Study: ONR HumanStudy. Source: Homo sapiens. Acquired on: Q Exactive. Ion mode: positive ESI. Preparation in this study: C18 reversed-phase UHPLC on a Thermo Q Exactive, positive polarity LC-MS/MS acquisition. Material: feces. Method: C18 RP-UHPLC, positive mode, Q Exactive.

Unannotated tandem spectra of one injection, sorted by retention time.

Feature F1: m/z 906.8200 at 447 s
strong (>30%): 226.9512 158.9661 90.9775
medium (5-30%): 294.9432 362.9298
weak (<5%): 98.0802 493.0066 290.3542 67.0829 167.8624 114.0609 61.0912 94.9744 63.0458

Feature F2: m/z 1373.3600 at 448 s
strong (>30%): 91.0572 299.0650 73.0477
medium (5-30%): 355.0765 357.0752 361.0273 301.0621 300.0650 285.0109 167.0572 360.0342 356.0759 359.0338 1350.0839 716.6158 93.0547 719.5710 1346.5675

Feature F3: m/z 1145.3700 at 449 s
strong (>30%): 91.0573 355.0698 299.0615 359.0273 285.0082 167.0557 73.0476
medium (5-30%): 356.0762 371.1062 300.0638 225.0461 361.0310 360.0338 429.0939 1049.6262 286.0137 925.0830 430.0943

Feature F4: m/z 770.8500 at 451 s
strong (>30%): 226.9513 90.9765 158.9639
medium (5-30%): 294.9427 362.9335
weak (<5%): 311.0292 161.0206 64.9779

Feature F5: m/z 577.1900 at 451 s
strong (>30%): 373.2325 90.9765 327.2264 374.2353
medium (5-30%): 328.2336 158.9661 538.5870 248.1182 170.9649 488.5595 206.7774

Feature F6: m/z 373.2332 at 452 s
strong (>30%): 90.9766 327.2261
medium (5-30%): 373.2361 328.2298
weak (<5%): 158.9658 170.9659 62.9823

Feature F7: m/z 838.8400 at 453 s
strong (>30%): 226.9516 158.9641 90.9765
medium (5-30%): 294.9433 362.9298
weak (<5%): 642.8376 73.0287 296.0203 389.3885 193.9128 475.1559 106.0382 62.9817 90.1237

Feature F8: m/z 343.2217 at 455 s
strong (>30%): 343.2218
medium (5-30%): 299.2003 90.9773 107.9680 89.0603
weak (<5%): 105.0342 262.2151 163.0770 285.8718 133.0874 107.9613 137.1356

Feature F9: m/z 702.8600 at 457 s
strong (>30%): 226.9513 90.9766 158.9640
medium (5-30%): 294.9377 362.9317
weak (<5%): 226.9313 227.9580

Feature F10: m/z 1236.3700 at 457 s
strong (>30%): 91.0573 237.0796 299.0611
medium (5-30%): 355.0756 73.0477 359.0349 285.0131 167.0571 239.0977 360.0327 356.0755 361.0320 238.0819 300.0659 225.0447 286.0107 181.0724 239.0763

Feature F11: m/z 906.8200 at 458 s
strong (>30%): 226.9511 90.9766 158.9638
medium (5-30%): 362.9336 294.9414
weak (<5%): 91.0576 225.0472 741.8372 793.7654 148.8767 167.0576

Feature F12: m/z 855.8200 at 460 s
strong (>30%): 184.0735 90.9765 226.9512 158.9639 243.9452
medium (5-30%): 107.9676 86.0970 294.9426 185.0783 553.0492 311.9352 427.6672 138.0143 541.7728 63.0231
